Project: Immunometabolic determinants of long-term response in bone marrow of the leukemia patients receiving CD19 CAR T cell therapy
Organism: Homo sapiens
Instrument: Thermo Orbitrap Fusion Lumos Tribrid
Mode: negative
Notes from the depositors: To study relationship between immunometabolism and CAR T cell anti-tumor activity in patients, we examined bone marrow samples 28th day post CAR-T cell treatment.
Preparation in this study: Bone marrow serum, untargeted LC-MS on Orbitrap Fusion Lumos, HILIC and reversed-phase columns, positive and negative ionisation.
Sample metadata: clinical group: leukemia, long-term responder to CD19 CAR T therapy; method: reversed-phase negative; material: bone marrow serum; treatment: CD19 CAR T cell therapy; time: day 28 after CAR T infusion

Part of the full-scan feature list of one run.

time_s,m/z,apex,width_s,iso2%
156,297.010,1.6e5,4,-
156,229.902,1.6e5,6,-
157,185.963,2.1e5,5,-
166,121.044,3.1e5,4,-
178,239.903,4.6e5,120,-
184,315.864,4.3e5,119,-
184,383.852,1.7e5,116,-
192,121.044,3.0e5,5,-
195,344.867,1.6e5,118,-
196,131.035,2.1e5,9,-
204,220.924,1.7e5,120,-
204,121.044,3.0e5,4,-
204,170.833,1.8e5,122,-
209,196.957,1.9e5,121,-
210,248.919,6.9e5,120,-
214,266.924,1.7e5,120,-
214,416.179,6.0e5,6,-
214,334.912,2.6e5,119,-
214,285.909,1.6e5,119,-
218,361.016,2.2e5,6,-
223,278.874,3.7e5,119,-
223,190.929,5.0e5,121,-
234,328.895,2.3e5,117,-
234,352.875,2.1e5,119,-
241,268.978,2.3e5,10,-
242,115.040,1.1e6,12,-
242,183.028,1.6e5,11,-
245,161.987,7.4e5,14,-
248,385.998,2.7e5,11,-
248,308.985,1.8e5,10,-
249,438.087,1.2e6,6,-
249,233.063,5.2e5,9,-
249,232.059,5.0e5,9,-
249,292.011,4.6e5,9,-
249,117.056,4.6e5,7,-
249,290.015,3.7e5,9,-
249,368.995,3.4e5,10,13
249,294.030,3.0e5,9,-
249,316.015,2.9e5,9,-
249,506.074,2.4e5,7,-
249,446.123,2.1e5,5,-
249,558.164,1.9e5,5,-
249,594.151,1.6e5,4,-
249,436.091,1.5e5,6,-
250,439.090,7.0e5,5,6
250,437.084,5.5e5,6,-
250,430.077,5.5e5,5,20
250,429.072,5.3e5,5,-
250,293.014,4.7e5,9,-
250,272.004,3.9e5,9,-
250,310.001,3.6e5,10,-
250,291.018,3.4e5,10,-
250,273.008,3.4e5,9,8
250,311.006,3.4e5,10,-
250,295.033,3.1e5,9,-
250,317.017,3.1e5,9,-
250,475.077,2.7e5,6,-
250,392.081,2.1e5,5,-
250,549.149,2.0e5,4,23
250,308.995,2.0e5,10,-
250,595.154,1.9e5,5,13
250,428.068,1.9e5,6,-
250,307.981,1.8e5,10,-
250,557.161,1.8e5,5,-
250,476.080,1.7e5,5,-
250,507.077,1.7e5,6,-
250,121.044,3.0e5,52,-
250,387.001,2.6e5,10,-
251,367.992,3.1e5,11,-
260,144.942,3.0e5,96,-
260,215.869,3.5e5,90,-
263,121.044,3.0e5,8,-
266,121.044,2.7e5,7,-
270,146.939,4.4e5,94,-
273,315.864,3.9e5,91,-
273,328.895,2.5e5,91,-
273,125.873,2.0e5,91,-
273,157.863,1.5e5,91,-
274,202.913,5.1e5,92,-
274,116.947,2.4e5,220,-
280,200.940,1.6e5,94,-
281,171.941,2.5e5,94,-
281,220.924,2.0e5,92,-
281,121.044,3.0e5,14,-
283,344.867,1.7e5,92,-
283,278.874,4.3e5,91,-
290,195.811,4.0e5,55,-
292,121.044,2.9e5,7,-
293,200.933,7.4e5,95,-
293,383.852,1.6e5,90,-
294,352.875,2.7e5,90,16
295,121.044,2.9e5,9,-
296,114.952,9.0e5,233,-
296,168.946,1.9e5,93,-
298,217.866,2.4e5,90,-
303,197.940,1.0e6,95,-
303,142.947,5.5e5,95,-
303,154.947,3.7e5,95,-
304,266.924,2.0e5,91,-
304,169.945,1.6e5,95,-
